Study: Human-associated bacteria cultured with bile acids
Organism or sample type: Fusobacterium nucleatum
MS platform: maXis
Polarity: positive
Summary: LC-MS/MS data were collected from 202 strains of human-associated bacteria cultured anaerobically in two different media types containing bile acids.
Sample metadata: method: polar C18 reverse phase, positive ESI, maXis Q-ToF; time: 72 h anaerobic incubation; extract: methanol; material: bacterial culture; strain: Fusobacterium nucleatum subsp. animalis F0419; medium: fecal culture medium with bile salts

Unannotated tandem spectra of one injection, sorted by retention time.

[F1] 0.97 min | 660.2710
657.240,"3";
510.221,"9";
416.158,"4";
378.171,"5";
360.168,"9";
281.072,"4";
264.143,"12";
248.140,"4";
247.137,"8";
246.135,"100";
229.073,"5";
228.125,"22";
218.141,"9";
212.125,"3";
211.057,"5";
210.113,"4";
207.018,"4";
200.129,"12";
149.055,"4";
133.052,"8";
132.104,"5";
97.029,"7"

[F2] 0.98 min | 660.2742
642.261,"4";
603.018,"3";
453.690,"4";
410.175,"3";
378.179,"17";
360.181,"4";
265.143,"5";
264.144,"8";
248.146,"8";
247.141,"12";
246.134,"100";
229.065,"4";
228.125,"18";
218.138,"10";
211.058,"6";
200.128,"16";
183.123,"3";
133.050,"4";
132.100,"3";
132.070,"3";
115.040,"7";
97.030,"10"

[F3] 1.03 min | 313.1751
294.165,"44";
271.182,"42";
255.145,"100";
252.134,"41";
249.145,"99";
229.131,"37";
215.113,"53";
213.119,"50";
195.115,"41";
181.103,"51";
178.093,"37";
175.118,"43";
170.059,"40";
158.090,"50";
155.084,"38";
152.077,"42";
141.103,"57";
139.086,"57";
127.087,"100";
113.022,"48";
97.027,"46";
84.045,"42"

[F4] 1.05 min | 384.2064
372.217,"21";
368.202,"16";
339.172,"20";
320.683,"42";
320.177,"91";
311.176,"18";
301.189,"100";
255.150,"16";
244.164,"61";
226.122,"21";
209.127,"16";
171.079,"51";
155.082,"42";
147.115,"30";
145.061,"16";
143.082,"30";
141.104,"16";
129.105,"16";
129.068,"19";
127.086,"70";
101.069,"22";
86.060,"78"

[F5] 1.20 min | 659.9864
642.271,"6";
540.004,"8";
378.177,"12";
375.321,"6";
339.157,"9";
314.116,"5";
293.123,"6";
264.142,"13";
255.110,"5";
247.137,"22";
246.134,"100";
228.126,"11";
219.147,"9";
214.123,"6";
210.111,"10";
200.128,"22";
197.176,"6";
189.127,"5";
182.120,"7";
133.049,"12";
97.025,"8";
81.031,"5"

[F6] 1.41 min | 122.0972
106.073,"23";
105.070,"100";
104.058,"11";
103.054,"78";
99.947,"6";
96.996,"8";
95.049,"12";
84.932,"8";
79.055,"76";
78.986,"13";
77.038,"48"

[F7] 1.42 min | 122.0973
106.074,"10";
105.070,"100";
105.044,"4";
104.063,"8";
103.054,"57";
102.047,"5";
96.996,"4";
95.045,"6";
90.940,"4";
81.937,"9";
80.058,"8";
79.054,"57";
77.038,"47"

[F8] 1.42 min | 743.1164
739.763,"5";
727.098,"6";
660.662,"5";
624.044,"5";
623.032,"27";
622.029,"100";
620.937,"5";
608.837,"6";
607.251,"6";
562.166,"7";
546.456,"5";
506.933,"5";
474.248,"4";
379.109,"4";
378.836,"4";
354.164,"5";
330.061,"4";
260.090,"6";
201.117,"5";
157.082,"5";
122.095,"16";
105.069,"26"

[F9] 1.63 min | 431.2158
387.654,"7";
366.157,"15";
318.128,"9";
281.121,"28";
280.118,"100";
263.112,"15";
262.105,"35";
253.126,"9";
244.100,"15";
235.124,"10";
234.112,"42";
220.101,"9";
216.098,"7";
198.091,"9";
178.091,"11";
166.093,"7";
153.067,"6";
144.078,"8";
132.083,"9";
131.060,"8";
120.080,"17";
110.076,"7"

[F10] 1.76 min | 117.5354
115.944,"37";
91.056,"100";
85.946,"27";
78.984,"47";
75.006,"68"

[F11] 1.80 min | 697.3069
622.021,"15";
550.514,"11";
550.264,"18";
532.635,"11";
491.570,"14";
468.904,"20";
464.996,"19";
413.163,"11";
396.181,"13";
354.104,"11";
311.164,"12";
298.137,"17";
280.119,"100";
258.986,"12";
234.118,"12";
229.075,"18";
218.125,"11";
170.052,"13";
133.048,"23";
127.088,"10";
97.028,"11";
86.062,"12"

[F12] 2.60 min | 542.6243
540.201,"54";
539.190,"29";
496.283,"21";
473.176,"18";
462.728,"17";
369.214,"24";
285.092,"19";
284.126,"100";
256.129,"24";
239.102,"17";
229.156,"32";
215.098,"18";
197.127,"23";
189.088,"22";
171.085,"32";
155.082,"91";
148.063,"23";
129.102,"24";
120.078,"18";
116.069,"20";
102.058,"59";
86.097,"62"

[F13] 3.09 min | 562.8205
555.321,"18";
515.197,"14";
486.270,"18";
472.292,"44";
455.267,"24";
428.272,"23";
427.276,"14";
405.232,"15";
393.293,"15";
344.185,"29";
342.188,"14";
330.212,"18";
264.148,"15";
245.128,"21";
227.103,"100";
215.109,"13";
199.108,"27";
183.110,"15";
171.150,"64";
171.080,"17";
118.088,"17";
86.095,"20"

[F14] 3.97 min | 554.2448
554.245,"100";
551.294,"1";
549.211,"1";
538.234,"4";
537.259,"2";
537.231,"2";
536.238,"7";
519.227,"2";
518.222,"4";
463.213,"1";
441.870,"1";
426.739,"1";
413.267,"2";
412.057,"1";
395.251,"3";
382.980,"1";
355.161,"1";
338.397,"1";
266.987,"2";
132.100,"1";
129.102,"1";
120.080,"2"

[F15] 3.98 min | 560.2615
560.262,"100";
558.239,"2";
557.222,"1";
556.325,"1";
555.258,"2";
554.255,"1";
554.218,"2";
534.205,"1";
512.818,"2";
510.250,"1";
502.193,"2";
486.992,"2";
464.202,"1";
421.043,"2";
360.180,"1";
337.267,"3";
319.233,"2";
314.208,"1";
216.927,"2";
185.173,"2";
131.088,"1";
101.026,"1"

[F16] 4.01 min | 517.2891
464.269,"14";
463.273,"44";
462.267,"100";
339.256,"12";
338.255,"19";
337.253,"87";
320.243,"18";
319.245,"24";
295.243,"20";
255.174,"21";
241.195,"17";
228.146,"18";
227.187,"12";
215.183,"12";
209.129,"17";
208.065,"12";
188.151,"13";
185.095,"15";
173.131,"16";
145.099,"13";
126.022,"51";
111.120,"12"

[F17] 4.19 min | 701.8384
688.343,"9";
664.881,"10";
656.863,"12";
645.035,"11";
644.009,"100";
613.746,"9";
588.249,"11";
582.042,"12";
513.796,"11";
509.059,"9";
505.268,"19";
504.269,"9";
452.837,"10";
445.185,"9";
425.207,"27";
413.164,"11";
410.982,"9";
354.166,"11";
301.086,"12";
279.180,"11";
268.090,"10";
124.028,"10"

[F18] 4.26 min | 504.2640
504.265,"100";
487.258,"9";
487.189,"7";
486.277,"7";
483.772,"6";
469.251,"6";
468.245,"8";
415.204,"9";
412.209,"6";
412.169,"6";
353.106,"7";
271.120,"7";
228.137,"6";
227.141,"9";
226.948,"7";
217.010,"7";
212.895,"10";
197.050,"7";
188.111,"7";
178.087,"9";
176.992,"7";
126.048,"8"

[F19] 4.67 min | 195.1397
193.055,"4";
186.933,"4";
174.984,"11";
162.901,"7";
149.928,"5";
143.950,"6";
136.922,"5";
136.050,"11";
135.044,"100";
123.114,"5";
109.073,"6";
108.053,"9";
107.051,"30";
105.066,"4";
91.058,"3";
90.033,"5";
84.959,"7";
79.056,"12"

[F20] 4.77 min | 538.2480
538.249,"100";
535.196,"11";
526.892,"10";
522.282,"9";
521.304,"9";
520.244,"39";
502.661,"13";
502.235,"24";
479.255,"12";
474.813,"8";
431.963,"12";
421.189,"10";
412.827,"10";
410.755,"10";
394.881,"12";
291.814,"10";
290.998,"18";
281.142,"12";
228.895,"13";
214.980,"11";
206.926,"11";
104.108,"11"

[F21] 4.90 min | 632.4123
483.262,"7";
466.256,"5";
465.254,"30";
448.248,"4";
447.242,"16";
437.269,"3";
432.284,"7";
431.277,"24";
429.230,"3";
428.769,"3";
428.264,"3";
419.265,"4";
410.265,"2";
374.277,"6";
373.275,"26";
357.271,"3";
356.266,"25";
355.264,"100";
338.260,"2";
337.257,"6";
319.241,"2";
245.153,"2"

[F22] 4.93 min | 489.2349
483.287,"8";
483.263,"9";
465.252,"67";
454.261,"14";
453.262,"100";
447.243,"38";
433.245,"22";
432.281,"9";
431.279,"34";
429.233,"34";
420.226,"18";
415.223,"8";
411.216,"25";
378.107,"10";
355.267,"18";
350.179,"7";
255.178,"8";
249.218,"7";
177.162,"7";
133.104,"10";
82.945,"20";
80.948,"36"

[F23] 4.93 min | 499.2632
471.268,"6";
465.273,"3";
454.260,"33";
453.260,"100";
437.701,"3";
429.226,"7";
417.242,"11";
410.186,"4";
409.176,"10";
407.264,"3";
389.155,"3";
355.262,"4";
353.162,"4";
348.994,"3";
264.985,"3";
241.030,"3";
229.159,"3";
213.168,"3";
199.142,"4";
133.105,"3";
95.087,"4";
90.977,"3"

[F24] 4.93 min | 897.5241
826.962,"3";
732.227,"4";
688.329,"3";
632.354,"4";
623.351,"4";
564.221,"4";
491.233,"33";
490.242,"23";
489.298,"3";
489.236,"100";
487.313,"5";
463.151,"3";
454.264,"8";
453.255,"13";
447.245,"4";
445.194,"4";
432.275,"4";
431.291,"9";
406.125,"4";
374.294,"4";
355.267,"4";
216.138,"4"

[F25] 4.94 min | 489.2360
484.266,"11";
483.260,"27";
471.267,"13";
466.256,"24";
465.257,"100";
454.262,"23";
453.258,"83";
448.238,"21";
447.240,"59";
433.274,"17";
433.245,"32";
432.294,"13";
431.283,"24";
429.231,"28";
411.218,"18";
337.251,"10";
319.241,"10";
227.177,"12";
213.161,"13";
157.098,"11";
82.945,"17";
80.949,"58"

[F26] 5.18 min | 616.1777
616.180,"100";
565.784,"39";
558.181,"47";
558.018,"46";
557.164,"69";
540.020,"90";
510.273,"47";
497.771,"62";
474.841,"47";
462.730,"38";
456.953,"52";
435.814,"51";
435.115,"52";
418.967,"43";
395.963,"46";
376.977,"46";
369.806,"59";
366.907,"60";
261.219,"44";
225.998,"67";
119.974,"45";
90.980,"44"

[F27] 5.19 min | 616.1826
616.174,"100";
573.330,"24";
557.155,"60";
540.009,"55";
477.976,"30";
475.997,"39";
464.709,"24";
455.992,"24";
415.968,"24";
414.959,"24";
413.972,"21";
393.960,"22";
352.955,"21";
352.806,"24";
332.902,"22";
313.944,"22";
311.120,"25";
308.916,"23";
278.905,"26";
256.962,"23";
247.933,"40";
80.946,"29"

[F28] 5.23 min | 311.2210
311.218,"100";
309.126,"8";
269.130,"13";
267.187,"7";
259.099,"10";
251.155,"9";
251.101,"8";
249.181,"8";
245.110,"11";
243.065,"9";
241.086,"13";
230.048,"9";
221.892,"9";
214.045,"8";
213.073,"15";
176.935,"9";
174.895,"11";
163.112,"11";
154.969,"13";
154.936,"14";
111.046,"9";
111.001,"9"

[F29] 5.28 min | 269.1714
262.910,"12";
206.944,"11";
204.897,"7";
192.915,"9";
187.229,"11";
186.223,"100";
185.876,"5";
183.969,"8";
151.153,"8";
140.906,"16";
135.005,"5";
134.019,"6";
129.006,"11";
114.917,"8";
102.128,"7";
95.089,"7";
82.945,"8"

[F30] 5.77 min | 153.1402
153.139,"100";
106.066,"11";
98.082,"13";
97.069,"11";
96.079,"7"
